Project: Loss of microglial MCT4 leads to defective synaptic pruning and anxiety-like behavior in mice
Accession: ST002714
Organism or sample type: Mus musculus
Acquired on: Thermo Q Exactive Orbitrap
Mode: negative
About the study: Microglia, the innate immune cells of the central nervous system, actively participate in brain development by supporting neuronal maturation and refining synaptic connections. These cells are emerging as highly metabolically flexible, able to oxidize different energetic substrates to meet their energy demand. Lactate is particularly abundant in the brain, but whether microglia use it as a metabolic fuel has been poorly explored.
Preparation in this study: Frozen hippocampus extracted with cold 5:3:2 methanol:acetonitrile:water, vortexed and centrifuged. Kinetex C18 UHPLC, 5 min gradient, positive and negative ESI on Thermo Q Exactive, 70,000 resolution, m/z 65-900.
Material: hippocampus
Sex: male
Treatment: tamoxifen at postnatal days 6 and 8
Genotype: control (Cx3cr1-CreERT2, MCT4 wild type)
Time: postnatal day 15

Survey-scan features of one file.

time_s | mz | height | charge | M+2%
3 | 204.903 | 3.4e3 | - | -
4 | 119.060 | 2.8e3 | - | -
5 | 95.979 | 6.1e4 | - | -
6 | 102.054 | 2.9e3 | - | -
6 | 125.023 | 2.9e3 | - | -
6 | 165.018 | 2.8e3 | - | -
6 | 238.912 | 2.8e3 | - | -
6 | 84.989 | 1.0e5 | - | -
6 | 169.122 | 2.8e3 | - | -
7 | 83.026 | 4.6e3 | - | -
7 | 194.914 | 3.4e3 | - | -
7 | 159.066 | 2.8e3 | - | -
7 | 100.963 | 2.7e3 | - | -
7 | 285.083 | 2.7e3 | - | -
8 | 173.081 | 3.2e3 | - | -
8 | 311.013 | 3.9e3 | - | -
9 | 213.149 | 3.0e3 | - | -
9 | 171.065 | 2.9e3 | - | -
10 | 116.923 | 6.5e3 | - | -
10 | 158.949 | 3.1e3 | - | -
11 | 86.023 | 7.6e4 | - | -
11 | 232.965 | 2.9e3 | - | -
11 | 92.024 | 6.1e4 | - | -
11 | 99.990 | 8.5e3 | - | -
11 | 83.049 | 3.6e3 | - | -
13 | 116.923 | 5.8e3 | - | -
13 | 97.974 | 2.7e3 | - | -
13 | 82.028 | 6.7e4 | - | -
13 | 125.023 | 3.5e3 | - | -
13 | 214.948 | 3.2e3 | - | -
13 | 183.076 | 2.7e3 | - | -
14 | 118.031 | 2.8e3 | - | -
15 | 130.013 | 2.8e3 | - | -
16 | 206.897 | 2.7e3 | - | -
17 | 144.029 | 3.2e3 | - | -
17 | 140.070 | 3.0e3 | - | -
17 | 84.989 | 1.0e5 | - | -
17 | 75.007 | 9.9e4 | - | -
17 | 86.023 | 8.8e4 | - | -
17 | 91.029 | 6.1e4 | - | -
17 | 130.058 | 4.3e3 | - | -
17 | 187.071 | 3.9e3 | - | -
17 | 147.066 | 3.7e3 | - | -
17 | 78.965 | 3.3e3 | - | -
17 | 161.011 | 2.9e3 | - | -
18 | 270.975 | 3.6e3 | - | -
18 | 147.030 | 3.6e3 | - | -
18 | 92.024 | 7.0e4 | - | -
18 | 125.059 | 3.8e3 | - | -
18 | 311.013 | 3.3e3 | - | -
18 | 137.023 | 3.0e3 | - | -
18 | 108.027 | 2.8e3 | - | -
20 | 136.967 | 3.8e3 | - | -
20 | 241.217 | 3.0e3 | - | -
20 | 171.923 | 2.7e3 | - | -
20 | 123.038 | 2.8e3 | - | -
21 | 200.910 | 4.1e3 | - | -
21 | 142.974 | 3.2e3 | - | -
22 | 100.998 | 6.7e4 | - | -
22 | 116.923 | 7.6e3 | - | -
22 | 198.900 | 4.1e3 | - | -
22 | 93.945 | 4.2e3 | - | -
23 | 165.931 | 4.5e3 | - | -
23 | 75.026 | 3.3e3 | - | -
23 | 85.998 | 3.3e3 | - | -
23 | 242.942 | 2.9e3 | - | -
23 | 130.013 | 2.8e3 | - | -
23 | 143.914 | 3.0e3 | - | -
23 | 168.040 | 3.0e3 | - | -
23 | 116.078 | 2.9e3 | - | -
23 | 125.023 | 2.9e3 | - | -
23 | 97.028 | 2.7e3 | - | -
24 | 153.029 | 4.8e3 | - | -
24 | 92.973 | 3.2e3 | - | -
24 | 170.081 | 2.7e3 | - | -
24 | 167.019 | 2.7e3 | - | -
24 | 84.989 | 9.8e4 | - | -
24 | 113.034 | 6.2e4 | 1 | -
24 | 95.979 | 6.1e4 | - | -
24 | 85.003 | 5.8e4 | - | -
24 | 149.936 | 1.2e4 | - | -
24 | 222.976 | 5.7e3 | - | -
24 | 146.922 | 4.5e3 | - | -
24 | 186.899 | 3.2e3 | - | -
24 | 206.979 | 2.9e3 | - | -
25 | 256.959 | 4.2e3 | - | -
25 | 134.895 | 4.0e3 | - | -
25 | 258.922 | 3.9e3 | - | -
25 | 90.922 | 3.8e3 | - | -
25 | 285.083 | 3.4e3 | - | -
25 | 171.066 | 3.4e3 | - | -
25 | 209.900 | 2.9e3 | - | -
25 | 184.072 | 2.9e3 | - | -
25 | 172.141 | 2.8e3 | - | -
25 | 213.149 | 2.8e3 | - | -
25 | 311.013 | 4.1e3 | - | -
25 | 157.068 | 2.8e3 | - | -
25 | 169.122 | 2.7e3 | - | -
26 | 180.965 | 3.0e3 | - | -
26 | 162.953 | 2.8e3 | - | -
